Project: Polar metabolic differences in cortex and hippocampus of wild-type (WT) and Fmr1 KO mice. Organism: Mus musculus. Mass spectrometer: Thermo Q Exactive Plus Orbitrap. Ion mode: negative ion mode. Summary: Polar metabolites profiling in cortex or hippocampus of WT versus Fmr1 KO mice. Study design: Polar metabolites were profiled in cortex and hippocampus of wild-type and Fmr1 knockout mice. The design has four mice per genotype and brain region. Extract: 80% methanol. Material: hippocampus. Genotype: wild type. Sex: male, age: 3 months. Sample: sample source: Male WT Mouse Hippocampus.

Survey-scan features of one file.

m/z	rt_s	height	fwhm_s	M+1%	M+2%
166.974	456	1.3e5	17	-	-
191.055	456	7.4e4	13	-	-
372.971	456	6.3e4	25	-	-
130.013	456	5.5e4	14	-	-
403.028	456	8.6e4	12	13	-
165.018	458	8.5e4	96	-	-
90.970	458	7.5e4	95	-	-
89.020	458	6.8e4	10	-	-
536.139	458	1.0e5	13	23	-
240.118	458	5.6e4	14	-	-
554.149	459	4.9e5	12	20	-
307.067	459	4.3e5	13	17	-
320.092	459	2.9e5	16	-	-
154.017	459	9.4e4	14	-	-
358.126	459	6.7e4	27	-	-
376.136	459	1.8e5	17	-	-
520.108	459	1.1e5	10	23	-
348.087	461	6.0e5	20	13	-
325.095	461	5.9e5	14	12	4
252.066	461	2.2e5	19	-	-
123.044	461	1.7e5	157	-	-
211.039	461	1.1e5	19	-	-
686.100	461	9.3e4	11	-	-
73.792	461	8.3e4	9	-	-
203.053	461	6.7e4	10	-	-
324.098	461	1.5e5	14	-	-
452.122	462	6.0e4	11	-	-
217.083	462	5.1e4	16	-	-
116.070	463	5.1e5	9	-	-
78.958	463	4.3e5	9	-	-
145.051	463	1.8e5	6	-	-
83.024	463	1.3e5	20	-	-
148.051	463	9.0e4	10	-	-
163.061	463	8.6e4	10	-	-
121.051	463	8.2e4	9	-	-
232.094	463	6.2e4	33	-	-
380.088	463	5.8e4	16	-	-
108.019	463	5.2e4	23	-	-
383.100	464	1.2e5	13	17	-
327.087	464	7.0e4	13	-	-
145.013	465	4.0e5	9	-	-
381.085	465	2.4e5	17	13	-
110.974	465	1.8e5	17	-	-
321.049	465	1.0e5	19	-	-
105.045	465	9.0e4	9	-	-
263.041	465	7.6e4	17	-	-
123.055	465	5.5e4	19	-	-
232.046	465	5.4e4	16	-	-
788.091	465	5.4e4	13	-	-
85.028	466	4.4e5	10	-	-
118.050	466	3.2e5	7	-	-
498.111	466	1.8e5	14	-	-
315.023	466	1.0e5	20	-	-
480.100	466	6.0e4	11	-	-
355.105	467	2.3e5	10	-	-
371.136	467	1.6e5	14	-	-
396.095	467	1.2e5	15	16	30
369.121	467	8.1e4	16	-	-
508.110	467	7.7e4	16	-	-
402.071	467	7.3e4	12	-	-
379.101	467	6.5e4	17	41	-
498.164	468	5.3e5	12	20	4
420.082	468	3.0e5	12	-	-
230.067	468	3.0e5	19	12	-
209.030	468	1.6e5	46	-	-
73.792	468	1.3e5	11	-	-
497.168	468	1.3e5	12	-	-
399.095	468	1.1e5	14	-	-
89.026	468	9.5e4	6	-	-
482.115	468	8.9e4	10	27	-
274.177	468	8.6e4	17	-	-
192.988	468	8.3e4	13	-	-
599.194	468	8.0e4	11	33	-
161.056	468	5.0e4	16	-	-
153.091	468	5.0e4	112	-	-
291.092	468	1.7e5	14	-	-
172.072	469	8.7e4	17	-	-
366.057	469	8.1e4	13	-	-
285.046	469	7.9e4	16	-	-
171.077	469	7.9e4	11	-	-
354.109	469	7.8e4	10	-	-
136.891	469	6.5e4	9	-	-
364.118	469	6.3e4	20	-	-
429.142	469	3.0e5	13	20	-
264.055	469	1.0e5	13	-	-
518.137	469	7.1e4	11	-	-
624.194	469	6.2e4	10	-	-
189.087	471	4.7e5	16	9	-
254.698	471	3.9e5	29	-	-
500.126	471	3.2e5	15	-	-
96.968	471	3.1e5	4	-	-
132.867	471	2.4e5	35	-	-
80.964	471	2.1e5	21	-	-
412.072	471	8.6e4	13	-	-
259.093	471	8.4e4	20	-	-
234.696	471	7.2e4	10	-	-
230.019	471	6.8e4	10	-	-
167.010	471	6.6e4	24	-	-
381.542	471	5.6e4	23	-	-
421.085	471	5.5e4	9	-	-
